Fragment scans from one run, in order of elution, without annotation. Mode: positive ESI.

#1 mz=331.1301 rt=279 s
83.0624,0.09
174.9978,0.61
180.9910,0.07
227.0195,0.08
231.0765,0.39
275.0370,1.00
313.1496,0.09

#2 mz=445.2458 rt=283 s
181.1886,0.13
221.0857,0.19
227.9391,0.07
243.1809,0.08
257.1371,0.11
333.0399,0.10
342.8538,0.07
360.9731,0.08
384.0852,0.10
385.4590,0.10
386.2602,0.09
387.2947,0.19
389.2625,0.26
400.9796,0.07
402.1849,0.19
427.3009,1.00
428.2084,0.43
429.0883,0.57

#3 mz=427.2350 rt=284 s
185.0984,0.49
203.2526,0.15
223.0722,0.10
237.0439,0.15
239.2054,0.09
255.2572,0.10
269.2089,0.65
271.1920,0.10
295.1378,0.23
297.1341,0.31
315.2333,1.00
339.2713,0.19
367.0775,0.41
369.2008,0.13
381.2736,0.15
390.8061,0.19
409.2643,0.83
410.3346,0.57

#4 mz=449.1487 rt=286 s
147.1168,0.05
163.0154,0.02
260.9923,0.36
337.0238,0.53
354.1909,0.09
392.1460,0.04
393.0862,1.00
449.1487,0.45

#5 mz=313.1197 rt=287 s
83.0421,0.54
138.1094,0.09
175.0204,0.22
227.1358,0.08
231.0717,0.03
239.1366,0.03
257.0286,1.00
267.1873,0.04
271.2786,0.03
283.1411,0.03
295.1797,0.10

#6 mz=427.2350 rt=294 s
185.1555,0.58
203.2039,0.23
239.2765,0.22
267.1040,0.19
269.2174,0.65
287.3198,0.12
297.0061,0.27
315.2581,1.00
333.9470,0.11
334.8177,0.15
339.1383,0.11
353.1957,0.20
367.1458,0.41
369.1112,0.21
381.4151,0.27
409.3372,0.53
410.3297,0.39
427.2346,0.57

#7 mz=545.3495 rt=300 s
357.3547,0.15
393.1405,0.14
415.3125,0.14
441.3813,0.12
447.1587,0.14
449.1793,0.19
450.2510,0.27
457.2948,0.12
478.1662,0.13
485.0192,0.51
487.2563,0.40
488.1095,0.27
489.0924,1.00
509.4610,0.11
519.7631,0.13
527.2939,0.45
528.2240,0.25
545.3416,0.68

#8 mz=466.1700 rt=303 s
104.0631,0.13
184.0453,0.25
448.4178,1.00
449.1586,0.90

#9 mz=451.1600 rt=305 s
117.0099,0.03
165.0313,0.15
175.0155,0.06
231.0784,0.08
260.9925,0.07
261.9961,0.03
275.0682,0.04
313.1203,0.05
321.0291,0.06
331.1307,1.00
339.0394,0.12
369.1829,0.08
377.0919,0.41
387.1935,0.54
394.0900,0.05
395.1015,0.88
433.1541,0.50
451.1632,0.41

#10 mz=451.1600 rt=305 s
331.1140,0.04
377.0818,0.02
387.1845,0.53
393.1033,0.05
394.1514,0.23
395.0899,1.00
433.1128,0.46

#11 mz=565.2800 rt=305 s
92.1028,0.04
104.1067,0.09
133.0871,0.05
137.0578,0.05
210.0693,0.04
312.3764,0.04
335.2887,0.04
370.7635,0.04
371.0172,0.04
387.1946,0.08
388.3882,0.04
395.1030,0.12
433.1469,0.05
449.2231,0.04
451.1641,1.00
509.0291,0.05
509.2159,0.18
525.6560,0.04

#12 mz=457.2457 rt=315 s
123.0824,0.09
156.1192,1.00
157.1888,0.19
181.1193,0.11
251.0443,0.66
267.1697,0.13
325.2401,0.16
369.3041,0.10
393.4849,0.11
397.2341,0.25
398.4790,0.20
399.2893,0.13
413.2170,0.10
416.2062,0.10
421.2059,0.13
425.2747,0.10
439.3047,0.85
440.3205,0.11

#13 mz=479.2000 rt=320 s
149.0361,0.02
179.0469,0.04
181.0261,0.20
193.0623,0.02
369.1827,1.00
391.1071,0.02
423.1335,0.04
447.1699,0.19
479.1949,0.12

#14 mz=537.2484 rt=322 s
99.8860,0.02
181.0258,0.05
280.8809,0.02
369.1825,1.00
447.1694,0.17
479.1948,0.06
489.5243,0.02

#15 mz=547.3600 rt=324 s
237.2598,0.07
293.3182,0.07
417.2777,0.13
458.4098,0.10
473.2425,0.09
487.3271,0.63
488.3126,0.19
489.2255,0.16
503.1516,0.15
505.2918,0.06
511.2694,0.06
512.2881,0.07
515.2502,0.09
529.3240,1.00
530.4087,0.89
538.1736,0.14
538.9476,0.11
540.9725,0.14

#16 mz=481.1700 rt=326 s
165.0311,0.07
181.0260,0.07
195.0417,0.46
245.0937,0.04
283.1091,0.04
313.1200,0.11
369.0499,0.11
369.1826,0.10
371.1886,0.02
425.1126,1.00
481.1744,0.28

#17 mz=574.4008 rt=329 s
273.3048,0.10
471.2922,0.29
481.2058,0.18
487.4904,0.16
488.3525,0.10
497.4145,0.17
513.2707,0.17
514.1022,0.15
515.2313,0.15
516.1974,0.18
517.2384,0.11
538.4387,0.13
539.2790,0.41
544.2877,0.11
548.4391,0.14
556.1197,0.68
557.2507,1.00
565.6184,0.46

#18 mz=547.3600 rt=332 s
237.2297,0.07
335.3201,0.05
371.0716,0.05
417.2631,0.06
427.2436,0.05
432.2638,0.06
459.1887,0.09
465.3069,0.05
475.2080,0.07
487.2036,0.64
488.2506,0.18
489.1710,0.12
503.4072,0.05
511.3543,0.06
515.4054,0.06
529.3078,1.00
530.3664,0.81
538.3484,0.66

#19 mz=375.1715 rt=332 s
263.0471,0.48
319.1097,1.00
375.1726,0.59

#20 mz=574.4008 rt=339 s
471.2102,0.14
487.5547,0.13
488.4174,0.30
497.3338,0.44
514.2951,0.41
515.1613,0.23
516.2383,0.23
520.5968,0.29
524.6624,0.28
526.3333,0.18
530.1761,0.19
537.5765,0.13
539.2578,0.25
556.3621,0.87
557.3545,1.00
558.0305,0.12
565.2300,0.17
565.9889,0.12

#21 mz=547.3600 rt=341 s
237.2324,0.02
339.1693,0.02
441.4553,0.02
458.2424,0.02
459.2260,0.02
475.1843,0.06
487.2869,0.29
488.3576,0.13
489.2798,0.03
511.3387,0.03
528.4639,0.03
529.4121,0.27
530.4011,0.26
538.1842,1.00
538.9938,0.28

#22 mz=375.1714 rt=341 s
263.0471,0.48
319.1097,1.00
375.1727,0.60

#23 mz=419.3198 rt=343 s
133.0841,0.04
134.0904,0.03
149.0789,0.02
150.0854,0.02
162.1105,0.23
163.1168,0.46
190.0835,0.07
191.0896,0.92
191.1126,0.03
192.0957,1.00
208.1159,0.04
209.1222,0.63
372.3088,0.04
373.3152,0.08

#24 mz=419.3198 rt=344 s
162.1514,0.03
163.1264,0.06
190.1220,0.02
191.1136,0.14
192.1042,0.13
208.1669,0.09
209.1061,1.00
372.3302,0.07
373.3177,0.10
400.3405,0.16
401.3224,0.28

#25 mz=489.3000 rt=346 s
99.0621,0.03
179.0269,0.03
197.2222,0.03
319.1109,0.05
320.1125,0.15
321.1166,0.17
347.8994,0.03
375.1736,0.09
376.1754,0.70
377.1779,1.00
381.2892,0.03
401.2454,0.02
409.8608,0.03
432.2372,0.06
433.2401,0.17

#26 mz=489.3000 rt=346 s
376.1691,0.07
377.1625,0.10
431.3860,0.06
432.2733,0.40
433.2080,1.00

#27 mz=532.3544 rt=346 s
431.2056,0.22
487.2985,1.00
515.3503,0.07

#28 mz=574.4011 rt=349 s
221.1331,0.12
366.7968,0.11
404.3774,0.15
487.3342,0.27
488.3109,0.30
497.1559,0.38
502.6668,0.15
514.9306,0.13
516.1194,0.27
521.1503,0.13
525.3475,0.15
528.2867,0.16
539.4059,0.60
548.5830,0.11
555.7281,0.13
556.3590,0.85
557.4061,1.00
565.3027,0.13

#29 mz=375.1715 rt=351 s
263.0471,0.47
319.1097,1.00
375.1727,0.59

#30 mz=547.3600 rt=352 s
475.3621,0.10
487.2739,0.23
488.3405,0.05
489.2058,0.02
528.7270,0.05
529.4224,0.15
530.3725,0.19
538.2314,1.00
538.8994,0.29

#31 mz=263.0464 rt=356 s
95.1050,0.04
121.0916,0.02
123.1230,0.04
127.0904,0.03
137.1004,0.04
149.1784,0.04
151.1162,0.04
153.1305,0.03
189.2079,0.03
193.2366,0.03
203.1185,0.06
205.1370,0.08
207.2647,0.03
217.2569,0.15
227.1642,0.10
231.2560,0.05
245.1993,1.00
246.0360,0.03

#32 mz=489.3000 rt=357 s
359.2655,0.03
376.1610,0.08
377.1587,0.10
431.2421,0.07
432.2343,0.51
433.2141,0.91
471.3018,1.00
472.3029,0.93

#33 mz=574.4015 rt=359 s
191.1725,0.04
225.2348,0.04
297.2569,0.06
472.9830,0.04
481.0841,1.00
482.0213,0.32
487.3070,0.14
488.3826,0.20
496.4635,0.07
497.1978,0.07
499.3272,0.07
513.4739,0.04
539.2449,0.16
541.2955,0.07
555.4370,0.09
556.5548,0.13
557.3715,0.11
565.3721,0.06

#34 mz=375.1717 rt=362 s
263.0471,0.48
319.1096,1.00
375.1726,0.59

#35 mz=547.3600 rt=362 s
221.2100,0.04
320.9341,0.02
337.2574,0.03
341.1855,0.03
403.4358,0.03
432.0589,0.07
447.2944,0.05
479.2981,0.08
487.2938,1.00
488.3442,0.27
489.2522,0.04
491.2723,0.03
511.5963,0.02
515.0158,0.04
529.4389,0.31
530.4386,0.25
531.3254,0.03
538.5111,0.20

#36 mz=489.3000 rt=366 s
93.8941,0.05
110.9363,0.05
121.0644,0.06
133.0862,0.21
134.0892,0.06
165.0919,0.10
177.1112,0.06
278.2200,0.17
304.6967,0.05
319.1039,0.05
320.1129,0.16
321.1163,0.16
360.2069,0.05
375.1646,0.12
376.1754,0.74
377.1781,1.00
432.2250,0.07
433.2407,0.22

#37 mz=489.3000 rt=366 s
376.2045,0.08
377.1811,0.09
431.2640,0.03
432.2703,0.36
433.2586,1.00
471.3442,0.15
472.3561,0.21

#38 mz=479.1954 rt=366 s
193.0334,0.02
339.1231,0.13
367.0388,0.04
369.1987,0.05
423.0837,1.00
423.8486,0.04
447.1441,0.21

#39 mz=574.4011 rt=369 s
442.8239,0.05
467.2888,0.07
472.9013,0.10
479.9969,0.05
481.2738,1.00
482.4165,0.07
493.5824,0.05
496.9241,0.08
497.6008,0.06
513.5616,0.06
515.2894,0.07
516.3678,0.07
521.5870,0.05
539.3823,0.10
556.3192,0.15
557.3588,0.40
562.2441,0.04
566.0975,0.19

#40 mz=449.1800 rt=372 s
147.0621,0.09
165.1147,0.03
213.0076,0.02
243.0345,1.00
285.1531,0.03
392.1686,0.06
393.1626,0.16
417.1689,0.27

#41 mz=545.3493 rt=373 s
283.0657,0.23
345.0542,0.37
355.2942,0.24
371.3512,0.24
385.2539,0.24
415.4834,0.30
443.3420,0.22
469.4204,0.22
473.3814,0.22
478.2935,0.26
485.1300,0.86
487.2829,0.56
489.0293,0.50
509.3501,0.28
526.5835,0.34
527.4894,0.85
528.3878,1.00
536.9974,0.35

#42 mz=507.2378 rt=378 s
369.2721,0.09
377.2757,0.11
400.1277,0.90
400.7935,0.33
406.3595,0.10
414.7325,1.00
417.0583,0.10
419.1463,0.11
431.1709,0.08
433.2954,0.12
447.1938,0.47
448.3307,0.15
449.2209,0.45
461.2883,0.08
471.1801,0.12
489.2187,0.78
490.2410,0.18
498.8011,0.66

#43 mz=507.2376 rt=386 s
123.0813,0.03
250.8814,0.03
255.2318,0.04
353.2403,0.03
383.2866,0.07
395.3748,0.06
400.2856,0.03
414.7747,0.09
447.2750,0.12
449.1543,0.07
461.4767,0.05
462.2136,0.03
470.7035,0.04
476.3290,0.03
489.3554,0.25
490.3189,0.13
498.7976,1.00
499.5482,0.18

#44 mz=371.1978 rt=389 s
83.0298,0.06
101.0421,0.04
158.9935,0.47
165.0301,0.09
211.0307,0.06
215.0538,1.00
271.1153,0.02
315.1721,0.06
353.2467,0.03

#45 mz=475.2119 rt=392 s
112.0120,0.02
114.0666,0.05
120.9963,0.02
172.9673,0.02
181.1224,0.02
213.0541,0.04
216.9449,0.02
251.0471,0.05
289.0844,0.06
307.1091,0.42
363.1718,1.00
418.0802,0.02
419.2336,0.06
434.1189,0.05
451.4295,0.02

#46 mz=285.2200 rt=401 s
135.0215,0.15
159.0892,0.08
161.1519,0.17
163.0666,0.20
177.1909,0.08
187.1177,0.14
201.1233,0.12
203.1682,0.11
205.1473,0.21
211.1332,0.08
213.2034,0.10
215.1787,0.14
225.1357,0.13
227.2480,0.17
229.1392,0.39
243.1420,0.56
257.1829,0.42
267.1677,1.00

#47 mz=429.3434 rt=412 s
138.1033,0.05
163.2138,0.04
191.1723,0.06
208.9977,0.03
270.1445,0.18
318.7606,0.11
340.9821,0.12
358.9409,0.03
369.2725,0.09
371.3102,1.00
373.1197,0.08
385.2493,0.03
393.4002,0.04
397.0200,0.04
401.2900,0.26
411.2455,0.39
412.3026,0.11
424.1090,0.03

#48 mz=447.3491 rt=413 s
129.0400,0.30
131.0138,0.36
141.1107,0.12
142.1221,0.06
148.1231,0.10
191.0631,0.10
192.0871,0.14
209.1181,0.59
210.0884,0.30
289.1621,0.07
290.1475,0.12
348.7224,0.16
401.3739,0.08
402.3545,0.07
428.3621,0.05
429.4419,0.26
430.5203,0.76
431.5134,1.00

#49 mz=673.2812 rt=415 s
198.9922,0.06
331.0859,0.17
387.1488,0.20
505.0938,0.23
561.1567,1.00
617.2188,0.66
673.2820,0.13

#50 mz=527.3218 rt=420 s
135.1585,0.04
191.1201,0.39
327.3139,0.04
328.1821,0.02
397.3397,0.03
398.1631,0.40
401.2507,0.03
437.3064,0.02
439.1701,0.03
442.2621,0.02
454.1435,0.41
455.2298,0.02
467.3244,0.08
469.2868,0.05
495.4464,0.02
508.7585,0.07
509.5591,0.30
510.3274,1.00

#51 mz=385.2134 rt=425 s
197.0818,0.10
255.0385,0.34
273.0620,0.11
281.1982,0.30
285.1815,0.15
293.1646,0.11
311.1715,0.28
325.1665,0.56
326.1884,0.60
327.2747,0.15
329.1548,0.24
339.2705,0.13
343.4239,0.09
344.2666,0.23
349.2337,0.19
353.1715,0.12
367.1560,1.00
368.3478,0.16

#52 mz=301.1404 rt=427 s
123.1351,0.07
167.0995,0.15
173.2221,0.09
217.2116,0.05
227.2498,0.06
229.2025,0.05
231.1974,0.08
240.2588,0.14
241.1454,0.12
243.1660,0.10
245.1178,0.11
255.2387,0.30
257.2755,0.06
259.2339,0.12
273.1801,0.21
282.2374,0.08
283.1979,1.00
284.1616,0.06

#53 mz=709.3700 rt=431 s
184.1180,0.11
409.2367,0.12
481.2568,0.10
579.4212,0.08
621.5295,0.07
635.3649,0.08
649.2972,0.29
650.6323,0.10
651.3620,0.35
653.4212,0.17
664.7776,0.09
665.6762,0.16
666.4435,0.27
671.0521,0.12
673.2699,0.13
677.4828,0.11
691.3884,1.00
692.4817,0.40

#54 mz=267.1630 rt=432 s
123.1535,0.28
151.1375,0.07
167.1948,0.05
169.0583,0.38
177.2208,0.06
179.1618,0.09
183.0981,0.24
193.1940,0.06
197.1505,0.26
203.2357,0.09
207.1188,0.16
209.1022,0.18
211.1550,0.32
221.1710,0.15
225.2084,0.16
231.1423,0.16
235.2147,0.05
249.1568,1.00

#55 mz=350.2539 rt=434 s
115.0741,0.03
143.0758,0.06
144.1443,0.06
171.1290,1.00
218.1330,0.87
332.2676,0.05
333.2632,0.04

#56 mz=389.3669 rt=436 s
132.1212,0.04
133.1273,0.69
161.1366,0.02
162.1426,0.39
178.1626,0.02
179.1692,0.32
298.3041,0.03
325.3153,0.05
343.3255,0.03
371.3586,0.03
372.3409,0.09
389.3675,1.00

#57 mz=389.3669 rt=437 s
87.0925,0.02
88.1153,0.10
132.0998,0.04
133.1036,0.84
162.1022,0.12
179.1625,0.15
298.3454,0.10
325.2740,0.22
329.0492,0.03
342.3609,0.04
343.3360,1.00
371.3165,0.67
372.3239,0.50

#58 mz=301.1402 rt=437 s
283.2059,0.02
301.1433,1.00

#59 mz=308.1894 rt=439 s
129.0412,0.26
168.1779,0.04
171.1497,0.33
176.1013,0.63
218.1779,0.42
231.1396,0.02
267.1864,1.00
285.1275,0.16
290.2480,0.66
291.1821,0.07

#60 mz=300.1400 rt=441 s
90.0787,0.03
100.0670,0.02
225.2014,0.02
237.2056,0.02
240.1725,0.04
253.1267,0.02
254.3143,0.51
255.1085,0.03
257.1290,0.02
258.1619,0.01
259.0219,0.01
264.0231,0.03
265.2873,0.05
268.2999,0.03
272.2678,0.02
282.2290,0.29
283.1521,0.19
300.1365,1.00

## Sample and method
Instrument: LTQ Velos ETD
Method: LC-MS/MS lipidomics, positive mode
Run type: pooled QC
Data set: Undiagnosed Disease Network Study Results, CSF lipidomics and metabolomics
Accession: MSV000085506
